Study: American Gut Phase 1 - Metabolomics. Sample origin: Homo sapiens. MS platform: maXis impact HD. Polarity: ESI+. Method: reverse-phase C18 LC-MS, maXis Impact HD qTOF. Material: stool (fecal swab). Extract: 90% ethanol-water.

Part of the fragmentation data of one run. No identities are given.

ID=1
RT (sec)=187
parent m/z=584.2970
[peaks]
[525.2880,50]
[526.2908,11]
[584.2972,100]

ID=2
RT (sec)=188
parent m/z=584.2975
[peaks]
[315.1502,2]
[315.6592,2]
[481.2583,2]
[525.2857,52]
[526.2896,12]
[527.2947,2]
[584.2962,100]

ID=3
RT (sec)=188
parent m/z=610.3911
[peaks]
[87.0433,3]
[89.0589,29]
[133.0851,28]
[177.1118,13]
[221.1375,4]
[315.1567,15]
[315.6584,5]
[591.3592,48]
[592.3619,13]
[608.3857,100]
[610.3908,6]

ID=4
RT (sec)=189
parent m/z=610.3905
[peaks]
[89.0588,31]
[133.0851,30]
[177.1113,12]
[221.1373,3]
[315.1564,16]
[315.6582,5]
[591.3586,47]
[592.3630,13]
[593.3655,3]
[608.3856,100]
[610.3916,6]

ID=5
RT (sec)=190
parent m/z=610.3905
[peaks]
[89.0588,26]
[133.0852,28]
[177.1116,11]
[221.1379,4]
[315.1565,5]
[591.3588,47]
[592.3619,13]
[593.3647,4]
[608.3861,100]
[610.3906,7]

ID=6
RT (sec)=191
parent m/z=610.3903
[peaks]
[89.0590,27]
[133.0852,26]
[177.1118,11]
[221.1374,3]
[591.3583,46]
[592.3605,12]
[608.3846,100]
[610.3910,6]

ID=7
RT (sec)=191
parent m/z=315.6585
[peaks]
[89.0613,10]
[133.0842,9]
[144.0756,11]
[163.0271,9]
[166.0904,8]
[189.0451,9]
[207.0523,11]
[218.0991,7]
[233.0665,11]
[240.1138,8]
[251.0784,10]
[277.0922,10]
[293.1432,29]
[315.6571,100]

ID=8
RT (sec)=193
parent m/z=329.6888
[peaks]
[89.0587,100]
[90.0608,4]
[107.0685,3]
[133.0851,58]
[144.0762,64]
[166.0901,52]
[175.0966,3]
[177.1115,29]
[178.1162,5]
[188.1031,26]
[210.1164,12]
[221.1396,10]
[232.1292,6]
[283.1735,6]

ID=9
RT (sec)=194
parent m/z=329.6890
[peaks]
[89.0585,100]
[90.0618,4]
[133.0851,61]
[144.0760,60]
[166.0891,52]
[175.0967,4]
[177.1117,25]
[178.1162,4]
[188.1024,34]
[210.1148,10]
[221.1376,9]
[232.1312,5]
[265.1669,4]
[283.1725,6]

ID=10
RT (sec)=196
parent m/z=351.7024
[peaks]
[89.0587,100]
[90.0626,5]
[133.0851,61]
[134.0882,6]
[144.0768,62]
[166.0899,61]
[175.0952,4]
[177.1110,35]
[178.1158,4]
[188.1035,36]
[210.1165,15]
[221.1361,10]
[232.1290,11]
[283.1761,4]

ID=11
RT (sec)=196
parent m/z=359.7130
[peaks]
[89.0587,100]
[133.0853,64]
[144.0769,39]
[166.0897,47]
[177.1104,23]
[188.1039,33]
[189.0417,18]
[207.0536,23]
[210.1149,28]
[251.0787,22]
[277.0960,20]
[337.1693,34]
[351.2014,37]
[351.7029,17]

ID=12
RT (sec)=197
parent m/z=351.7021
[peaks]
[89.0586,100]
[90.0612,7]
[133.0852,67]
[134.0883,5]
[144.0765,71]
[166.0897,70]
[175.0948,4]
[177.1114,30]
[178.1156,4]
[188.1031,43]
[210.1169,21]
[221.1396,13]
[232.1295,8]
[283.1740,6]

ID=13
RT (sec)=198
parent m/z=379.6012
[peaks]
[114.0364,10]
[122.0263,7]
[132.0448,6]
[143.0805,100]
[144.0843,6]
[151.9835,13]
[160.0420,81]
[161.0457,6]
[241.0307,45]
[242.0345,5]
[243.0253,5]
[333.0905,25]
[336.0644,8]
[338.0809,8]

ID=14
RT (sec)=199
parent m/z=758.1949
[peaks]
[132.0425,11]
[143.0815,27]
[160.0408,25]
[190.0517,10]
[241.0314,11]
[259.0720,16]
[333.0944,43]
[336.0658,28]
[338.0781,49]
[457.0847,50]
[459.0732,13]
[616.1204,33]
[617.1331,15]
[758.1919,100]

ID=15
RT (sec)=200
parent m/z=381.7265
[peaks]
[89.0589,100]
[133.0849,73]
[143.0810,25]
[144.0773,41]
[160.0420,24]
[166.0896,56]
[177.1115,36]
[188.1028,53]
[210.1161,33]
[221.1388,13]
[232.1297,24]
[254.1423,15]
[373.2141,57]
[373.7154,15]

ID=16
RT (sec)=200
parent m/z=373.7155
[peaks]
[87.0423,4]
[89.0586,100]
[90.0620,5]
[133.0853,75]
[134.0890,7]
[144.0760,60]
[166.0896,67]
[177.1121,33]
[178.1151,6]
[188.1031,37]
[210.1160,15]
[221.1384,9]
[232.1293,11]
[265.1627,4]

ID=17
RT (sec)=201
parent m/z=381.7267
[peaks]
[89.0587,100]
[133.0852,64]
[144.0764,42]
[166.0895,55]
[177.1109,35]
[188.1027,48]
[210.1159,34]
[221.1373,14]
[232.1299,23]
[254.1426,15]
[276.1541,10]
[362.2239,11]
[373.2141,57]
[373.7165,17]

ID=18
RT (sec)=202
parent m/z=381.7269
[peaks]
[89.0585,100]
[133.0851,81]
[144.0760,38]
[166.0899,72]
[177.1116,42]
[188.1032,50]
[210.1160,43]
[221.1375,14]
[232.1290,29]
[254.1432,19]
[276.1555,7]
[362.7249,12]
[373.2137,62]
[373.7185,18]

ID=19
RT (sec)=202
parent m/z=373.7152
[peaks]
[89.0586,100]
[107.0686,6]
[122.0640,6]
[133.0848,81]
[134.0900,6]
[144.0768,68]
[166.0899,71]
[177.1117,25]
[178.1158,6]
[188.1016,41]
[210.1147,17]
[221.1373,12]
[232.1304,12]
[254.1415,6]

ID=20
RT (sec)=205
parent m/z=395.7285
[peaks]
[89.0588,100]
[90.0613,6]
[133.0848,54]
[144.0760,43]
[166.0903,56]
[175.0961,9]
[177.1104,34]
[178.1131,6]
[188.1029,37]
[210.1141,14]
[221.1383,8]
[232.1304,11]
[254.1406,5]
[393.2100,8]

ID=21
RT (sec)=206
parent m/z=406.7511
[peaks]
[80.0533,12]
[87.0420,7]
[89.0587,80]
[90.0623,6]
[102.0671,15]
[124.0794,10]
[131.0695,4]
[133.0848,100]
[134.0884,6]
[146.0934,9]
[155.0990,36]
[177.1114,57]
[199.1257,17]
[221.1382,15]

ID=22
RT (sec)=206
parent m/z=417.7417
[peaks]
[89.0588,100]
[90.0620,9]
[133.0854,65]
[134.0878,7]
[144.0767,38]
[166.0903,58]
[177.1112,37]
[188.1026,41]
[199.0920,5]
[199.1259,6]
[210.1152,20]
[221.1371,15]
[232.1289,12]
[254.1433,9]

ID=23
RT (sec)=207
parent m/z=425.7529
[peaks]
[89.0585,86]
[133.0852,100]
[144.0764,32]
[166.0893,49]
[177.1119,49]
[188.1024,48]
[210.1168,36]
[221.1373,21]
[232.1280,28]
[254.1420,16]
[276.1533,12]
[406.2509,15]
[417.2402,83]
[417.7411,26]

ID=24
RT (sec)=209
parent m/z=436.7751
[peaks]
[89.0587,100]
[133.0847,80]
[144.0775,16]
[155.0981,12]
[166.0889,17]
[177.1115,58]
[188.1027,18]
[199.1236,16]
[210.1159,14]
[221.1394,29]
[243.1523,11]
[265.1639,11]
[428.2620,13]
[435.2218,22]

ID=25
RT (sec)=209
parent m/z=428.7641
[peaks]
[80.0538,10]
[89.0587,88]
[90.0624,5]
[102.0672,14]
[124.0800,24]
[133.0851,100]
[134.0870,7]
[146.0940,12]
[155.0988,32]
[164.1032,7]
[177.1119,61]
[199.1254,19]
[221.1379,12]
[243.1497,6]

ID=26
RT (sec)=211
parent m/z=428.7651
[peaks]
[80.0550,10]
[87.0424,9]
[89.0591,100]
[90.0614,9]
[102.0678,16]
[124.0798,19]
[131.0713,12]
[133.0850,100]
[134.0907,8]
[155.0982,44]
[175.0958,8]
[177.1113,71]
[199.1259,21]
[221.1375,20]

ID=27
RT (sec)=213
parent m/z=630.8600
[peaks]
[89.0592,51]
[133.0834,42]
[177.1112,16]
[349.1867,16]
[393.2080,15]
[415.2567,10]
[437.2324,11]
[481.2628,13]
[611.3520,11]
[619.8727,21]
[620.3710,10]
[622.3495,100]
[622.8491,66]
[623.3532,32]

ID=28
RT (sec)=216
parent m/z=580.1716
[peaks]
[115.0509,11]
[132.0431,12]
[160.0422,100]
[201.0645,16]
[213.0658,16]
[217.0637,9]
[236.0933,9]
[259.0736,9]
[307.0933,27]
[333.0901,40]
[421.1301,12]
[466.1265,65]
[468.1267,12]
[580.1675,49]

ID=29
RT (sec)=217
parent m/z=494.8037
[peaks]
[80.0529,11]
[89.0585,85]
[102.0676,14]
[111.0729,6]
[124.0809,12]
[131.0677,7]
[133.0851,100]
[155.0986,42]
[177.1114,60]
[178.1144,7]
[193.0500,15]
[199.1253,28]
[221.1376,21]
[243.1506,11]

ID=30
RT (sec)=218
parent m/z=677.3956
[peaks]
[87.0421,20]
[89.0588,62]
[133.0849,100]
[177.1109,47]
[221.1369,17]
[327.1972,13]
[371.2283,22]
[666.3759,44]
[666.8735,30]
[667.3830,14]
[674.3569,44]
[674.8786,34]
[675.3869,32]
[675.8907,12]

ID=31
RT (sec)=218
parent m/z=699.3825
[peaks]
[89.0582,16]
[133.0846,22]
[177.1131,10]
[261.1296,3]
[393.2119,5]
[481.2611,8]
[688.3904,25]
[688.8906,16]
[689.3878,13]
[689.8881,5]
[696.3728,24]
[696.8901,31]
[697.3762,12]
[699.3818,100]

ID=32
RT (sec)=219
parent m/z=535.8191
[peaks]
[89.0585,95]
[133.0850,74]
[144.0765,27]
[177.1119,68]
[188.1026,29]
[193.0482,37]
[210.1165,20]
[232.1281,26]
[254.1422,25]
[524.8322,30]
[525.3295,17]
[527.3060,100]
[527.8101,37]
[535.8190,75]

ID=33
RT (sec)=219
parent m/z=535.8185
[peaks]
[89.0590,66]
[133.0853,100]
[166.0927,25]
[177.1118,46]
[188.1038,28]
[193.0486,60]
[210.1150,22]
[232.1275,29]
[254.1428,29]
[519.2493,27]
[524.8308,22]
[527.3053,67]
[527.8072,47]
[535.8174,63]

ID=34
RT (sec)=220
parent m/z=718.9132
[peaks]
[87.0434,17]
[89.0578,36]
[133.0853,72]
[177.1134,31]
[393.2085,20]
[437.2346,19]
[481.2639,17]
[525.2862,20]
[707.9265,44]
[708.4296,19]
[710.4014,63]
[710.9071,55]
[711.3983,20]
[718.9111,100]

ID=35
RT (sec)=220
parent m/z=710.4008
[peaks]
[89.0592,100]
[133.0850,81]
[137.0608,15]
[177.1118,36]
[305.1530,15]
[349.1837,21]
[393.2078,13]
[437.2333,17]
[481.2614,21]
[699.4066,18]
[700.4036,21]
[707.9249,43]
[708.4271,24]
[710.4009,67]

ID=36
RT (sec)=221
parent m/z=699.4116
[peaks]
[87.0422,26]
[89.0581,69]
[111.0474,13]
[133.0855,100]
[177.1101,19]
[221.1357,13]
[272.1557,13]
[283.1725,12]
[459.2759,15]
[688.3903,22]
[688.8856,20]
[696.3750,29]
[696.8909,21]
[697.3924,12]

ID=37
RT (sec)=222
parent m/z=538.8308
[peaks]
[87.0432,11]
[89.0581,84]
[102.0667,12]
[124.0786,18]
[133.0846,100]
[142.0898,7]
[146.0915,11]
[155.0993,14]
[168.1052,8]
[175.0957,7]
[177.1125,84]
[199.1255,24]
[221.1394,19]
[243.1517,13]

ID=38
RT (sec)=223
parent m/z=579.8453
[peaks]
[89.0589,54]
[133.0842,95]
[166.0889,20]
[177.1114,35]
[193.0481,44]
[232.1282,19]
[563.2700,26]
[568.8562,24]
[569.3594,17]
[571.3318,63]
[571.8370,38]
[572.3350,16]
[577.3669,18]
[579.8457,100]

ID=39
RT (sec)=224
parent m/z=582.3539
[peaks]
[87.0423,11]
[89.0586,75]
[133.0853,100]
[134.0887,11]
[155.0986,18]
[177.1115,78]
[193.0484,17]
[199.1243,24]
[221.1379,43]
[265.1626,13]
[563.2758,11]
[579.8392,21]
[580.3036,17]
[580.3506,15]

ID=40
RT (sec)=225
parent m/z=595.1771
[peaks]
[89.0584,85]
[133.0851,47]
[166.0882,19]
[177.1098,36]
[188.1026,32]
[210.1125,16]
[222.0526,22]
[232.1313,17]
[297.0512,80]
[298.0507,16]
[377.0950,90]
[419.1459,70]
[593.3552,19]
[595.1764,100]

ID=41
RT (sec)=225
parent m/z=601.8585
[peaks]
[89.0590,68]
[133.0848,59]
[134.0883,12]
[144.0732,14]
[166.0898,16]
[177.1118,49]
[188.1031,14]
[210.1133,16]
[221.1383,12]
[590.8664,35]
[591.3694,20]
[593.3445,42]
[593.8542,18]
[601.8584,100]

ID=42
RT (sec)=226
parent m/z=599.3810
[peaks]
[89.0578,100]
[133.0850,82]
[144.0772,13]
[177.1106,62]
[221.1394,30]
[232.1256,20]
[276.1593,16]
[590.8658,49]
[591.3716,47]
[591.8734,21]
[593.3453,80]
[593.8453,33]
[597.3090,21]
[599.3782,53]

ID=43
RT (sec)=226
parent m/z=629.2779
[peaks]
[194.0542,3]
[626.3500,100]
[626.8521,72]
[627.3531,26]
[629.2786,58]

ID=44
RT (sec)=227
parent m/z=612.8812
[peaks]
[89.0584,65]
[90.0626,6]
[133.0852,100]
[177.1120,47]
[188.1036,14]
[221.1402,21]
[230.1582,7]
[243.1533,10]
[254.1413,8]
[265.1667,8]
[397.2376,6]
[611.2094,6]
[611.3268,47]
[612.8853,12]

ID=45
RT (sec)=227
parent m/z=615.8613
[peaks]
[89.0588,100]
[133.0852,84]
[144.0767,12]
[166.0880,19]
[177.1122,36]
[188.1007,12]
[199.1255,13]
[221.1371,15]
[232.1301,20]
[254.1438,19]
[612.8732,11]
[613.3403,27]
[613.3859,12]
[615.8605,12]

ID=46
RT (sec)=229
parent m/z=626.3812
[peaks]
[87.0429,5]
[89.0592,19]
[133.0852,38]
[155.0970,6]
[177.1113,23]
[199.1250,11]
[221.1385,14]
[243.1516,11]
[265.1646,12]
[622.0282,5]
[623.0317,100]
[623.8727,8]
[624.0352,21]
[624.3804,6]

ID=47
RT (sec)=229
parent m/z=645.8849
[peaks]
[87.0427,16]
[89.0579,58]
[133.0846,77]
[144.0780,26]
[155.0998,16]
[177.1112,16]
[221.1358,14]
[634.8949,41]
[635.3925,14]
[637.3785,30]
[637.8798,22]
[643.4039,19]
[643.9113,20]
[645.8851,100]

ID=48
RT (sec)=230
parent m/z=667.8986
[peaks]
[89.0590,55]
[133.0852,52]
[144.0779,22]
[149.0232,12]
[177.1134,36]
[193.0484,81]
[651.3148,15]
[656.9001,22]
[657.4135,25]
[659.3771,28]
[659.8881,14]
[665.4203,31]
[665.9202,48]
[667.8986,100]

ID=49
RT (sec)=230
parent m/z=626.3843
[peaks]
[89.0586,8]
[133.0850,17]
[177.1097,9]
[199.1257,5]
[221.1391,6]
[245.9358,8]
[289.9414,5]
[394.9723,4]
[477.9810,4]
[478.9961,4]
[541.0097,8]
[622.0327,5]
[623.0317,100]
[624.0330,28]

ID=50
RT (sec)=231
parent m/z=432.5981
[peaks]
[80.0541,34]
[87.0447,19]
[89.0578,58]
[102.0666,36]
[124.0798,17]
[133.0857,100]
[146.0915,14]
[155.0971,24]
[164.1048,10]
[166.0896,9]
[177.1136,33]
[199.1299,14]
[221.1380,12]
[232.1303,10]

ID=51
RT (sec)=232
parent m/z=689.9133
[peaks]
[89.0581,52]
[131.0695,15]
[133.0847,85]
[144.0763,24]
[177.1124,26]
[221.1427,20]
[678.9161,21]
[679.4297,24]
[681.3995,40]
[681.9014,28]
[682.4021,17]
[687.4392,69]
[687.9222,23]
[689.9110,100]

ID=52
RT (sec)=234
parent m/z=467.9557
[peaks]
[89.0587,100]
[90.0610,8]
[102.0667,17]
[124.0775,15]
[133.0853,91]
[144.0759,10]
[146.0917,20]
[155.0986,26]
[166.0906,20]
[177.1120,40]
[188.1022,8]
[210.1173,10]
[221.1370,24]
[437.2369,8]

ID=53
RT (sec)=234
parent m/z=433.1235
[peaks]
[168.0813,7]
[210.0927,4]
[226.0868,16]
[227.0821,4]
[271.0828,28]
[272.0851,6]
[303.0754,5]
[317.0759,72]
[318.0789,14]
[361.1053,14]
[362.1031,4]
[375.0815,67]
[376.0856,14]
[433.1241,100]

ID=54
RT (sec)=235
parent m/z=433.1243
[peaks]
[168.0802,4]
[183.1043,2]
[210.0909,2]
[226.0859,10]
[227.0919,3]
[271.0840,15]
[303.0749,3]
[317.0760,40]
[318.0806,6]
[329.0882,2]
[361.1053,3]
[375.0827,58]
[376.0840,11]
[433.1241,100]

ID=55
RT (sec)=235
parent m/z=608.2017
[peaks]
[89.0570,10]
[133.0831,29]
[143.0815,100]
[160.0408,65]
[180.0913,8]
[259.0732,8]
[307.0952,14]
[333.0904,39]
[334.0917,8]
[466.1294,79]
[541.1633,9]
[569.3028,7]
[606.3186,9]
[608.1966,20]

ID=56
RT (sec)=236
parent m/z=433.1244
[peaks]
[168.0822,2]
[210.0900,3]
[226.0867,8]
[242.0832,2]
[271.0842,14]
[272.0844,2]
[303.0728,2]
[317.0764,36]
[318.0784,6]
[329.0933,2]
[375.0813,49]
[376.0881,8]
[377.0866,3]
[433.1237,100]

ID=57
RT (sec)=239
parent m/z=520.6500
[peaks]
[80.0539,15]
[87.0422,20]
[89.0586,83]
[102.0672,24]
[124.0799,39]
[133.0851,100]
[146.0939,15]
[155.0990,46]
[166.0885,13]
[177.1117,71]
[188.1016,13]
[199.1252,29]
[221.1387,21]
[243.1504,10]

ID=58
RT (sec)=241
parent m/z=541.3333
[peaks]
[80.0531,15]
[87.0423,14]
[89.0583,100]
[102.0664,23]
[131.0712,12]
[133.0852,86]
[155.0973,22]
[166.0888,21]
[177.1107,61]
[188.1043,26]
[199.1254,26]
[210.1148,16]
[221.1357,21]
[232.1308,13]

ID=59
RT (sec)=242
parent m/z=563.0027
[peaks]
[89.0585,97]
[102.0676,27]
[133.0849,100]
[144.0767,32]
[166.0905,31]
[175.0930,14]
[177.1124,36]
[188.1044,25]
[210.1158,35]
[221.1384,31]
[232.1310,14]
[243.1467,14]
[265.1557,17]
[560.2580,15]

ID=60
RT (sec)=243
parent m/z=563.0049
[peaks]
[80.0522,26]
[87.0421,9]
[89.0592,100]
[102.0659,19]
[124.0795,23]
[131.0686,7]
[133.0850,94]
[146.0919,13]
[155.0987,28]
[177.1119,69]
[199.1257,33]
[221.1396,44]
[243.1529,23]
[265.1619,19]

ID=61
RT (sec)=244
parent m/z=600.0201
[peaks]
[89.0589,89]
[124.0798,10]
[133.0846,100]
[144.0739,14]
[177.1123,38]
[188.1024,17]
[199.0950,9]
[210.1168,11]
[221.1380,36]
[232.1316,12]
[254.1451,12]
[331.2012,9]
[598.3685,14]
[600.0238,11]

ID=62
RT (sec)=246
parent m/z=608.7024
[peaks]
[87.0419,16]
[89.0581,79]
[102.0670,24]
[124.0806,23]
[133.0847,100]
[146.0925,24]
[155.0981,30]
[166.0886,16]
[177.1115,77]
[178.1148,15]
[199.1263,29]
[221.1369,42]
[243.1479,16]
[265.1647,29]

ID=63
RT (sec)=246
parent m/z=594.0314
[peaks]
[87.0425,17]
[89.0583,73]
[102.0671,15]
[103.0370,14]
[124.0811,48]
[131.0669,18]
[133.0846,100]
[155.0992,45]
[168.1076,19]
[177.1116,70]
[199.1239,34]
[210.1183,13]
[221.1391,45]
[276.1570,24]

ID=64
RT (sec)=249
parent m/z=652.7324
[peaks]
[89.0582,85]
[102.0672,18]
[117.0880,17]
[124.0790,22]
[133.0837,84]
[155.0969,27]
[168.1041,19]
[177.1119,45]
[199.1239,29]
[221.1380,43]
[265.1611,22]
[591.1620,26]
[650.1818,100]
[651.1845,50]

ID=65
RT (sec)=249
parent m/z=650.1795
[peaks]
[89.0574,29]
[133.0852,51]
[177.1124,31]
[190.1207,15]
[199.1224,17]
[221.1395,33]
[243.1492,23]
[309.1918,19]
[518.1410,15]
[546.1337,14]
[591.1666,29]
[593.1752,13]
[619.1609,17]
[650.1762,100]

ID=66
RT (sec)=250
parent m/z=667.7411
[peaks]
[80.0528,19]
[87.0412,21]
[89.0590,57]
[124.0791,11]
[133.0848,100]
[168.1123,11]
[177.1119,42]
[199.1299,10]
[210.1151,12]
[221.1382,41]
[253.1321,10]
[321.2166,10]
[664.7175,11]
[665.3740,11]

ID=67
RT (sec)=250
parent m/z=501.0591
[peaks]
[80.0534,19]
[87.0454,28]
[89.0583,59]
[90.0638,13]
[102.0660,43]
[124.0807,44]
[133.0851,100]
[146.0938,33]
[155.0982,13]
[164.0999,13]
[177.0070,13]
[177.1100,50]
[221.1378,13]
[353.2107,14]

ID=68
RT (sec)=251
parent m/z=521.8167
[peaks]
[80.0550,15]
[87.0457,14]
[89.0579,37]
[111.0701,8]
[133.0850,100]
[155.1002,15]
[177.1116,45]
[178.1131,10]
[199.1285,9]
[221.1397,10]
[232.1289,13]
[265.1573,15]
[417.2320,10]
[503.3096,15]

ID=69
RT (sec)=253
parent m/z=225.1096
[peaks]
[95.0820,9]
[109.1023,6]
[117.0706,8]
[124.0846,10]
[155.9593,11]
[156.0741,9]
[167.1070,7]
[200.1382,12]
[215.0826,16]
[221.0294,9]
[225.1103,100]

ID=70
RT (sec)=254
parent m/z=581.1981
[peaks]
[255.0875,8]
[284.0800,4]
[299.0672,7]
[301.0809,39]
[302.0848,10]
[317.0761,16]
[341.1089,5]
[343.1280,100]
[344.1313,19]
[345.1082,20]
[361.1032,18]
[403.1495,7]
[579.1814,37]
[581.1909,5]

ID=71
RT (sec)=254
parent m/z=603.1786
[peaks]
[166.0891,6]
[232.1173,7]
[243.1564,6]
[301.0771,17]
[302.0786,9]
[343.1333,10]
[344.1335,6]
[345.1130,7]
[424.1447,9]
[425.1471,11]
[427.1465,100]
[428.1503,26]
[601.1511,7]
[603.1806,95]

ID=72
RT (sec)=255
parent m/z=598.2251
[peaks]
[133.0840,12]
[160.1680,5]
[254.0788,5]
[255.0868,10]
[284.0797,5]
[297.1486,5]
[299.1365,5]
[301.0810,57]
[302.0800,9]
[343.1296,100]
[344.1307,30]
[345.1068,25]
[405.1655,14]
[435.1056,5]

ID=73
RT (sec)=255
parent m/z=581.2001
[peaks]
[89.0583,14]
[133.0832,18]
[177.1124,14]
[255.0873,13]
[284.0776,9]
[301.0816,74]
[302.0809,11]
[317.0805,14]
[343.1290,100]
[344.1300,23]
[345.1094,25]
[361.1025,11]
[403.1451,10]
[579.1802,15]

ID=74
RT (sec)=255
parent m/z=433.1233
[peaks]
[119.0843,12]
[211.0625,31]
[257.0519,22]
[275.0665,42]
[303.0568,20]
[304.0666,10]
[321.2607,17]
[329.0389,51]
[330.0422,13]
[339.2680,16]
[371.0863,56]
[414.3017,100]
[415.3014,28]
[433.1201,20]

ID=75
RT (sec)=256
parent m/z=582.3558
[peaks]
[89.0580,43]
[111.0721,17]
[133.0844,38]
[177.1094,21]
[221.1366,12]
[255.0929,14]
[265.1609,15]
[301.0826,49]
[317.0739,13]
[343.1307,100]
[344.1355,34]
[345.1066,27]
[361.0993,14]
[459.1075,11]

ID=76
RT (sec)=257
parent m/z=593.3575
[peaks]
[80.0546,36]
[89.0592,100]
[102.0692,23]
[124.0809,57]
[131.0688,18]
[133.0851,84]
[144.0784,31]
[161.1196,19]
[166.0896,23]
[177.1102,41]
[199.1226,17]
[221.1363,41]
[254.1405,24]
[452.2459,25]

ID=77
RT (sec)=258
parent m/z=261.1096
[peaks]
[85.0618,11]
[127.0767,9]
[129.0712,7]
[149.0235,13]
[150.0273,5]
[162.0771,7]
[174.0330,5]
[175.1074,7]
[195.9987,4]
[215.0484,7]
[240.9980,6]
[259.0245,9]
[261.1128,100]

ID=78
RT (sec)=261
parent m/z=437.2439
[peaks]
[133.0830,4]
[175.0864,8]
[202.1184,3]
[203.1405,3]
[231.0754,4]
[231.1756,4]
[234.1809,5]
[236.1397,3]
[249.2064,4]
[377.1585,3]
[391.2420,4]
[417.8065,3]
[420.7553,4]
[437.2422,100]

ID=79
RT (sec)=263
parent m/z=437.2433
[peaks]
[158.0578,7]
[175.0844,9]
[179.1282,6]
[199.1364,9]
[231.1733,10]
[234.1835,8]
[235.1371,14]
[237.1625,7]
[274.1840,12]
[377.1558,14]
[391.2372,11]
[392.2391,9]
[407.1357,7]
[437.2435,100]

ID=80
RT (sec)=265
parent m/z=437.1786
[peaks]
[133.1022,8]
[135.1189,11]
[147.0397,8]
[175.1115,18]
[176.1155,9]
[177.1020,8]
[230.1507,7]
[232.0791,8]
[235.1334,30]
[317.1356,11]
[325.1763,8]
[377.1550,21]
[434.2483,8]
[437.1801,100]

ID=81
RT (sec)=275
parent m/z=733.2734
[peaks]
[124.0816,16]
[131.0722,7]
[133.0847,28]
[177.1111,15]
[221.1414,8]
[265.1627,11]
[309.1887,9]
[342.1377,8]
[343.0820,8]
[386.0970,10]
[660.2052,10]
[666.4028,8]
[684.5715,9]
[733.2672,100]

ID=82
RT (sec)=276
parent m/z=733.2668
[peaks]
[133.0865,15]
[144.0736,16]
[146.0921,8]
[177.1101,11]
[191.0786,8]
[221.1396,14]
[373.8925,8]
[387.1047,8]
[680.1776,8]
[694.2709,9]
[715.3212,8]
[730.3495,12]
[731.3375,10]
[733.2726,100]

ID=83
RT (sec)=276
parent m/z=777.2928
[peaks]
[89.0583,16]
[124.0810,14]
[133.0842,14]
[222.0871,8]
[265.1609,8]
[283.2092,8]
[302.3133,7]
[386.0913,14]
[461.1653,8]
[519.6575,10]
[666.4304,14]
[748.9521,10]
[773.3198,12]
[777.2927,100]

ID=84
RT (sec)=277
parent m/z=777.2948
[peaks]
[89.0595,13]
[119.0895,7]
[133.0852,15]
[206.1173,8]
[212.1336,8]
[379.7451,7]
[385.0813,13]
[386.0944,18]
[629.0264,9]
[632.1884,8]
[701.7717,9]
[721.8904,9]
[773.3369,11]
[777.2954,100]

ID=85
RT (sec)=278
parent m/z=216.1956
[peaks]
[113.1003,8]
[156.1714,11]
[174.1521,7]
[174.1866,84]
[193.0036,4]
[194.9848,4]
[198.1870,4]
[210.0466,3]
[212.9772,6]
[216.1976,100]

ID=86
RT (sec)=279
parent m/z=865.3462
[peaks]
[133.0851,8]
[161.1149,6]
[218.0952,8]
[373.9296,7]
[382.1736,8]
[385.0959,7]
[552.2216,7]
[739.9264,6]
[769.3552,9]
[844.3752,11]
[852.3950,9]
[861.3652,8]
[861.4164,8]
[865.3391,100]

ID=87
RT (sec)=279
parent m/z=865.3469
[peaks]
[89.0603,20]
[213.1613,11]
[227.1331,10]
[231.1825,12]
[238.0811,10]
[386.1019,18]
[387.1107,11]
[388.1054,15]
[403.1233,13]
[487.7076,10]
[663.4838,11]
[857.5311,11]
[861.3995,19]
[865.3497,100]

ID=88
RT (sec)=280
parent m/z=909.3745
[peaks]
[89.0571,13]
[208.1027,10]
[325.1349,14]
[373.1826,9]
[385.0941,12]
[386.0885,10]
[430.1184,12]
[431.1310,10]
[443.2889,9]
[661.2578,9]
[767.2789,9]
[809.4260,9]
[905.4263,15]
[909.3670,100]

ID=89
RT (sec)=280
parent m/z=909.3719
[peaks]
[186.0515,9]
[189.0376,8]
[193.0485,8]
[221.0784,8]
[362.7296,9]
[385.0798,13]
[415.1604,8]
[474.1463,15]
[502.2780,8]
[551.2879,8]
[867.8972,8]
[905.3120,8]
[905.4299,9]
[909.3719,100]

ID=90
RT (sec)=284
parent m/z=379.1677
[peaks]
[110.9543,10]
[122.0819,10]
[136.1210,17]
[165.1689,11]
[177.1304,22]
[199.1317,9]
[237.1463,51]
[301.1610,26]
[302.1570,10]
[302.1922,10]
[319.1478,49]
[320.1544,18]
[377.2309,17]
[379.1705,100]

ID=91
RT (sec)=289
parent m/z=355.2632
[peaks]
[79.0538,12]
[92.0583,9]
[121.1001,10]
[131.0809,9]
[161.1322,14]
[165.1353,11]
[174.1418,9]
[185.1323,13]
[242.2007,10]
[245.1535,10]
[295.1597,10]
[317.1633,12]
[337.2143,13]
[355.2641,100]
